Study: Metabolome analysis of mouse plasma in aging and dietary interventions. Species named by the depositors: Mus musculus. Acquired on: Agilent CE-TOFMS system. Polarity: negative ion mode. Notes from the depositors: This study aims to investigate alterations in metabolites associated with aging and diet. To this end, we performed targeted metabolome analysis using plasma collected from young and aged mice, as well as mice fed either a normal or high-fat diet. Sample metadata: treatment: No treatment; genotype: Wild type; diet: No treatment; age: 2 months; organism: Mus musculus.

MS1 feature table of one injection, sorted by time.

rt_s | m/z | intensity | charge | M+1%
329 | 120.210 | 5.9e3 | - | -
329 | 58.655 | 3.9e3 | - | -
329 | 92.531 | 1.9e3 | - | -
329 | 344.977 | 1.5e3 | - | -
329 | 58.722 | 4.1e3 | - | -
329 | 344.983 | 1.3e3 | - | -
330 | 194.989 | 3.2e3 | - | -
330 | 120.958 | 2.4e3 | - | -
331 | 60.835 | 2.8e3 | - | -
331 | 120.242 | 5.7e3 | - | -
331 | 92.190 | 4.7e3 | - | -
331 | 58.918 | 3.9e3 | - | -
331 | 121.142 | 2.8e3 | - | -
332 | 77.997 | 4.7e3 | - | -
332 | 118.958 | 1.7e3 | - | -
332 | 121.656 | 1.5e3 | - | -
332 | 94.995 | 1.4e3 | - | -
333 | 92.374 | 2.9e3 | - | -
333 | 118.983 | 1.7e3 | - | -
333 | 137.043 | 2.1e3 | - | -
333 | 121.354 | 2.0e3 | - | -
334 | 60.184 | 6.9e3 | - | -
334 | 58.971 | 4.4e3 | - | -
334 | 60.763 | 2.9e3 | - | -
334 | 682.024 | 1.4e3 | - | -
335 | 92.162 | 5.6e3 | - | -
336 | 120.280 | 5.4e3 | - | -
336 | 61.112 | 2.8e3 | - | -
337 | 118.622 | 1.8e3 | - | -
337 | 121.668 | 1.5e3 | - | -
339 | 120.561 | 3.6e3 | - | -
339 | 62.035 | 2.4e3 | - | -
339 | 120.510 | 3.7e3 | - | -
339 | 124.035 | 2.7e3 | - | -
340 | 58.598 | 3.3e3 | - | -
341 | 120.184 | 7.0e3 | - | -
341 | 58.740 | 4.1e3 | - | -
342 | 58.767 | 4.1e3 | - | -
342 | 58.874 | 4.1e3 | - | -
342 | 106.021 | 1.8e3 | - | -
343 | 60.283 | 5.4e3 | - | -
345 | 94.991 | 1.6e3 | - | -
346 | 60.346 | 4.7e3 | - | -
346 | 92.358 | 2.8e3 | - | -
347 | 60.166 | 6.9e3 | - | -
347 | 121.624 | 1.7e3 | - | -
347 | 121.649 | 1.5e3 | - | -
348 | 120.651 | 3.3e3 | - | -
348 | 60.754 | 2.9e3 | - | -
348 | 62.031 | 2.5e3 | - | -
349 | 123.993 | 1.9e3 | - | -
349 | 120.318 | 5.1e3 | - | -
349 | 61.089 | 3.1e3 | - | -
349 | 61.618 | 1.6e3 | - | -
350 | 121.251 | 2.0e3 | - | -
350 | 121.521 | 1.8e3 | - | -
350 | 61.929 | 1.4e3 | - | -
351 | 120.523 | 3.9e3 | - | -
351 | 682.026 | 1.7e3 | - | -
351 | 121.907 | 1.4e3 | - | -
351 | 61.947 | 1.3e3 | - | -
351 | 123.989 | 2.1e3 | - | -
354 | 60.518 | 3.9e3 | - | -
354 | 120.517 | 3.8e3 | - | -
354 | 120.970 | 2.4e3 | - | -
355 | 58.784 | 4.1e3 | - | -
355 | 61.408 | 1.9e3 | - | -
357 | 60.184 | 6.4e3 | - | -
357 | 60.455 | 4.3e3 | - | -
357 | 92.347 | 3.2e3 | - | -
357 | 66.000 | 1.5e3 | - | -
358 | 121.765 | 1.4e3 | - | -
359 | 118.103 | 1.9e3 | - | -
359 | 60.894 | 2.5e3 | - | -
359 | 61.810 | 1.4e3 | - | -
360 | 119.911 | 7.0e3 | - | -
361 | 59.954 | 7.2e3 | - | -
361 | 62.028 | 2.4e3 | - | -
361 | 61.281 | 2.1e3 | - | -
361 | 58.914 | 3.9e3 | - | -
361 | 194.988 | 3.1e3 | - | -
361 | 61.240 | 2.2e3 | - | -
361 | 61.440 | 1.8e3 | - | -
362 | 60.708 | 3.0e3 | - | -
362 | 120.932 | 2.4e3 | - | -
362 | 91.033 | 1.4e3 | - | -
363 | 58.842 | 4.2e3 | - | -
363 | 60.804 | 2.8e3 | - | -
363 | 120.887 | 2.7e3 | - | -
363 | 120.459 | 4.2e3 | - | -
363 | 58.603 | 3.5e3 | - | -
363 | 61.838 | 1.4e3 | - | -
363 | 62.130 | 1.3e3 | - | -
364 | 123.989 | 1.7e3 | - | -
365 | 118.932 | 1.7e3 | - | -
365 | 152.063 | 2.2e3 | - | -
365 | 106.025 | 2.0e3 | - | -
365 | 122.125 | 1.3e3 | - | -
366 | 118.350 | 1.9e3 | - | -
366 | 121.367 | 1.9e3 | - | -
367 | 92.313 | 3.3e3 | - | -
367 | 92.402 | 2.6e3 | - | -
367 | 62.024 | 2.4e3 | - | -
368 | 60.301 | 5.3e3 | - | -
368 | 120.306 | 5.1e3 | - | -
368 | 120.498 | 4.0e3 | - | -
368 | 120.625 | 3.2e3 | - | -
368 | 60.885 | 2.5e3 | - | -
369 | 194.984 | 3.0e3 | - | -
369 | 92.380 | 2.7e3 | - | -
369 | 61.828 | 1.4e3 | - | -
370 | 60.184 | 6.4e3 | - | -
370 | 118.615 | 1.8e3 | - | -
370 | 61.682 | 1.5e3 | - | -
370 | 66.000 | 1.4e3 | - | -
371 | 120.651 | 3.2e3 | - | -
371 | 60.740 | 3.1e3 | - | -
371 | 118.336 | 1.9e3 | - | -
371 | 60.672 | 3.2e3 | - | -
371 | 60.808 | 2.8e3 | - | -
371 | 62.027 | 2.5e3 | - | -
372 | 92.190 | 5.1e3 | - | -
372 | 92.218 | 4.3e3 | - | -
372 | 58.460 | 1.5e3 | - | -
373 | 120.172 | 7.0e3 | - | -
373 | 58.517 | 2.6e3 | - | -
374 | 60.518 | 3.7e3 | - | -
374 | 120.721 | 3.0e3 | - | -
375 | 123.993 | 1.9e3 | - | -
375 | 121.496 | 1.7e3 | - | -
375 | 61.819 | 1.4e3 | - | -
377 | 194.989 | 3.1e3 | - | -
377 | 92.648 | 1.5e3 | - | -
377 | 60.636 | 3.4e3 | - | -
378 | 123.988 | 1.9e3 | - | -
379 | 60.166 | 7.0e3 | - | -
379 | 61.185 | 2.4e3 | - | -
379 | 118.172 | 2.0e3 | - | -
379 | 194.984 | 3.0e3 | - | -
380 | 122.086 | 1.4e3 | - | -
381 | 58.740 | 4.3e3 | - | -
381 | 120.280 | 5.3e3 | - | -
381 | 61.436 | 1.7e3 | - | -
382 | 92.162 | 5.6e3 | - | -
382 | 61.235 | 2.5e3 | - | -
382 | 62.085 | 1.3e3 | - | -
383 | 61.376 | 2.0e3 | - | -
383 | 106.021 | 2.0e3 | - | -
383 | 77.022 | 1.6e3 | - | -
383 | 92.268 | 3.7e3 | - | -
384 | 91.036 | 2.0e3 | - | -
384 | 118.717 | 1.7e3 | - | -
384 | 92.609 | 1.6e3 | - | -
384 | 121.958 | 1.3e3 | - | -
385 | 92.218 | 4.2e3 | - | -
385 | 120.689 | 3.1e3 | - | -
385 | 94.991 | 1.6e3 | - | -
385 | 118.274 | 1.9e3 | - | -
385 | 118.932 | 1.7e3 | - | -
386 | 118.047 | 1.8e3 | - | -
387 | 61.230 | 2.3e3 | - | -
387 | 61.399 | 1.8e3 | - | -
388 | 58.941 | 4.5e3 | - | -
388 | 124.035 | 2.7e3 | - | -
389 | 92.313 | 3.3e3 | - | -
389 | 194.988 | 2.8e3 | - | -
390 | 60.166 | 6.7e3 | - | -
390 | 60.184 | 6.6e3 | - | -
390 | 120.651 | 3.2e3 | - | -
390 | 61.796 | 1.4e3 | - | -
391 | 119.962 | 6.2e3 | - | -
391 | 61.253 | 2.1e3 | - | -
391 | 123.989 | 1.8e3 | - | -
391 | 682.029 | 1.5e3 | - | -
391 | 682.022 | 1.5e3 | - | -
392 | 121.342 | 2.0e3 | - | -
393 | 60.202 | 6.4e3 | - | -
394 | 94.995 | 1.3e3 | - | -
395 | 58.771 | 4.2e3 | - | -
395 | 121.367 | 1.9e3 | - | -
395 | 96.973 | 1.5e3 | - | -
395 | 92.771 | 1.3e3 | - | -
396 | 77.999 | 4.1e3 | - | -
396 | 94.992 | 1.5e3 | - | -
396 | 61.883 | 1.4e3 | - | -
397 | 118.869 | 1.6e3 | - | -
397 | 194.984 | 3.0e3 | - | -
397 | 121.573 | 1.6e3 | - | -
397 | 118.818 | 1.6e3 | - | -
397 | 344.983 | 1.3e3 | - | -
398 | 58.576 | 3.3e3 | - | -
398 | 120.881 | 2.6e3 | - | -
398 | 94.995 | 1.4e3 | - | -
399 | 106.025 | 2.1e3 | - | -
399 | 118.641 | 1.7e3 | - | -
399 | 121.496 | 1.7e3 | - | -
399 | 121.778 | 1.4e3 | - | -
399 | 91.035 | 1.3e3 | - | -
399 | 60.382 | 4.7e3 | - | -
399 | 61.189 | 2.3e3 | - | -
400 | 60.540 | 3.9e3 | - | -
400 | 58.642 | 3.6e3 | - | -
401 | 58.971 | 4.2e3 | - | -
401 | 118.615 | 1.8e3 | - | -
401 | 118.964 | 1.6e3 | - | -
401 | 121.598 | 1.6e3 | - | -
401 | 64.991 | 1.3e3 | - | -
401 | 60.166 | 7.1e3 | - | -
401 | 61.774 | 1.5e3 | - | -
402 | 62.026 | 2.4e3 | - | -
402 | 123.993 | 2.0e3 | - | -
403 | 92.224 | 4.3e3 | - | -
403 | 120.920 | 2.4e3 | - | -
403 | 61.285 | 2.1e3 | - | -
403 | 123.989 | 2.0e3 | - | -
403 | 61.417 | 1.7e3 | - | -
403 | 61.572 | 1.6e3 | - | -
403 | 344.977 | 1.6e3 | - | -
403 | 66.000 | 1.4e3 | - | -
404 | 144.995 | 2.6e3 | - | -
404 | 121.688 | 1.5e3 | - | -
404 | 61.838 | 1.4e3 | - | -
405 | 58.580 | 3.4e3 | - | -
405 | 61.463 | 1.7e3 | - | -
405 | 118.729 | 1.6e3 | - | -
405 | 92.705 | 1.4e3 | - | -
405 | 124.040 | 2.7e3 | - | -
406 | 120.536 | 3.7e3 | - | -
406 | 58.527 | 2.8e3 | - | -
406 | 120.970 | 2.3e3 | - | -
407 | 61.399 | 1.9e3 | - | -
407 | 118.881 | 1.7e3 | - | -
407 | 58.695 | 4.0e3 | - | -
408 | 120.804 | 2.7e3 | - | -
409 | 118.672 | 1.8e3 | - | -
409 | 118.970 | 1.6e3 | - | -
409 | 92.224 | 4.3e3 | - | -
409 | 92.291 | 3.4e3 | - | -
409 | 118.084 | 1.9e3 | - | -
410 | 120.894 | 2.5e3 | - | -
410 | 121.656 | 1.6e3 | - | -
411 | 120.434 | 4.0e3 | - | -
411 | 61.846 | 1.5e3 | - | -
411 | 58.598 | 3.4e3 | - | -
411 | 92.637 | 1.6e3 | - | -
412 | 61.089 | 3.0e3 | - | -
413 | 122.040 | 2.8e3 | - | -
413 | 120.242 | 5.6e3 | - | -
413 | 60.400 | 4.5e3 | - | -
413 | 120.510 | 3.8e3 | - | -
413 | 118.654 | 1.7e3 | - | -
413 | 121.541 | 1.7e3 | - | -
414 | 152.063 | 2.1e3 | - | -
414 | 121.278 | 2.1e3 | - | -
414 | 121.611 | 1.6e3 | - | -
415 | 91.036 | 1.6e3 | - | -
416 | 92.475 | 2.1e3 | - | -
416 | 92.593 | 1.7e3 | - | -
417 | 58.722 | 4.1e3 | - | -
417 | 121.143 | 2.7e3 | - | -
417 | 92.436 | 2.3e3 | - | -
417 | 61.764 | 1.4e3 | - | -
417 | 59.949 | 7.1e3 | - | -
417 | 194.984 | 2.9e3 | - | -
417 | 61.554 | 1.6e3 | - | -
417 | 121.650 | 1.5e3 | - | -
417 | 62.085 | 1.3e3 | - | -
418 | 106.025 | 2.1e3 | - | -
418 | 62.140 | 1.3e3 | - | -
419 | 61.563 | 1.6e3 | - | -
420 | 60.491 | 4.2e3 | - | -
420 | 58.905 | 3.9e3 | - | -
420 | 118.780 | 1.6e3 | - | -
421 | 58.856 | 4.2e3 | - | -
421 | 682.023 | 1.6e3 | - | -
421 | 77.023 | 1.4e3 | - | -
422 | 118.387 | 2.0e3 | - | -
423 | 60.166 | 6.9e3 | - | -
423 | 134.047 | 2.3e3 | - | -
423 | 118.349 | 2.1e3 | - | -
423 | 58.941 | 4.8e3 | - | -
424 | 194.989 | 2.8e3 | - | -
424 | 120.932 | 2.5e3 | - | -
425 | 60.184 | 6.6e3 | - | -
425 | 94.016 | 4.8e3 | - | -
425 | 121.842 | 1.3e3 | - | -
425 | 120.376 | 4.9e3 | - | -
425 | 58.967 | 4.4e3 | - | -
425 | 61.381 | 1.9e3 | - | -
426 | 58.669 | 4.2e3 | - | -
426 | 60.826 | 2.8e3 | - | -
426 | 60.917 | 2.5e3 | - | -
426 | 118.451 | 1.8e3 | - | -
427 | 60.527 | 3.7e3 | - | -
428 | 61.764 | 1.6e3 | - | -
428 | 60.455 | 4.4e3 | - | -
428 | 60.568 | 3.6e3 | - | -
428 | 123.990 | 1.7e3 | - | -
428 | 121.637 | 1.5e3 | - | -
430 | 58.816 | 4.2e3 | - | -
430 | 118.831 | 1.7e3 | - | -
430 | 134.043 | 2.9e3 | - | -
431 | 60.288 | 5.5e3 | - | -
431 | 92.195 | 4.9e3 | - | -
431 | 106.021 | 1.6e3 | - | -
432 | 60.401 | 4.5e3 | - | -
432 | 60.736 | 3.0e3 | - | -
432 | 92.396 | 2.7e3 | - | -
432 | 294.981 | 2.1e3 | - | -
432 | 121.547 | 1.7e3 | - | -
432 | 58.971 | 4.2e3 | - | -
432 | 152.059 | 1.7e3 | - | -
432 | 682.023 | 1.5e3 | - | -
433 | 106.025 | 1.8e3 | - | -
434 | 92.357 | 2.8e3 | - | -
434 | 118.274 | 2.0e3 | - | -
434 | 121.355 | 1.9e3 | - | -
434 | 121.778 | 1.4e3 | - | -
434 | 194.988 | 3.0e3 | - | -
435 | 121.945 | 1.3e3 | - | -
436 | 106.021 | 1.8e3 | - | -
436 | 61.865 | 1.4e3 | - | -
437 | 120.408 | 4.4e3 | - | -
437 | 121.316 | 1.9e3 | - | -
437 | 121.675 | 1.6e3 | - | -
438 | 92.190 | 4.6e3 | - | -
438 | 121.175 | 2.3e3 | - | -
438 | 61.299 | 1.9e3 | - | -
439 | 118.166 | 1.9e3 | - | -
440 | 60.432 | 4.3e3 | - | -
440 | 58.887 | 3.9e3 | - | -
440 | 61.217 | 2.2e3 | - | -
440 | 62.031 | 2.3e3 | - | -
441 | 60.627 | 3.3e3 | - | -
441 | 61.344 | 1.9e3 | - | -
441 | 61.408 | 1.8e3 | - | -
442 | 121.182 | 2.3e3 | - | -
443 | 60.147 | 7.1e3 | - | -
443 | 120.280 | 5.2e3 | - | -
443 | 58.784 | 4.2e3 | - | -
444 | 119.987 | 6.2e3 | - | -
444 | 294.975 | 1.9e3 | - | -
444 | 61.386 | 1.9e3 | - | -
444 | 61.582 | 1.6e3 | - | -
444 | 120.172 | 7.0e3 | - | -
444 | 77.996 | 4.5e3 | - | -
444 | 118.009 | 1.7e3 | - | -
445 | 60.211 | 6.0e3 | - | -
446 | 98.968 | 4.4e3 | - | -
446 | 294.981 | 1.6e3 | - | -
446 | 120.702 | 3.0e3 | - | -
446 | 60.849 | 2.7e3 | - | -
446 | 121.463 | 1.8e3 | - | -
446 | 92.705 | 1.4e3 | - | -
447 | 60.862 | 2.6e3 | - | -
448 | 61.682 | 1.5e3 | - | -
448 | 61.773 | 1.5e3 | - | -
449 | 60.184 | 6.6e3 | - | -
449 | 92.531 | 1.9e3 | - | -
450 | 124.035 | 2.1e3 | - | -
450 | 92.593 | 1.6e3 | - | -
450 | 62.066 | 1.4e3 | - | -
450 | 60.310 | 5.2e3 | - | -
450 | 58.793 | 4.1e3 | - | -
450 | 60.754 | 3.0e3 | - | -
450 | 61.390 | 1.9e3 | - | -
451 | 60.405 | 4.5e3 | - | -
451 | 120.779 | 2.7e3 | - | -
452 | 119.961 | 6.3e3 | - | -
452 | 58.971 | 4.3e3 | - | -
452 | 60.939 | 2.4e3 | - | -
452 | 64.992 | 1.4e3 | - | -
452 | 58.941 | 4.6e3 | - | -
452 | 122.037 | 2.7e3 | - | -
453 | 92.291 | 3.4e3 | - | -
454 | 61.994 | 4.3e3 | - | -
454 | 92.313 | 3.3e3 | - | -
454 | 118.805 | 1.6e3 | - | -
454 | 60.799 | 2.9e3 | - | -
454 | 62.024 | 2.2e3 | - | -
454 | 118.261 | 1.9e3 | - | -
454 | 121.367 | 1.8e3 | - | -
457 | 121.418 | 1.8e3 | - | -
457 | 118.736 | 1.6e3 | - | -
458 | 120.926 | 2.4e3 | - | -
458 | 121.752 | 1.4e3 | - | -
458 | 92.218 | 4.2e3 | - | -
458 | 194.988 | 2.4e3 | - | -
458 | 61.190 | 2.2e3 | - | -
458 | 118.933 | 1.8e3 | - | -
459 | 60.166 | 6.9e3 | - | -
459 | 60.600 | 3.5e3 | - | -
460 | 60.523 | 3.9e3 | - | -
460 | 118.223 | 2.0e3 | - | -
460 | 294.981 | 1.4e3 | - | -
460 | 62.028 | 2.2e3 | - | -
460 | 61.837 | 1.3e3 | - | -
461 | 61.618 | 1.8e3 | - | -
461 | 118.881 | 1.6e3 | - | -
462 | 121.855 | 1.3e3 | - | -
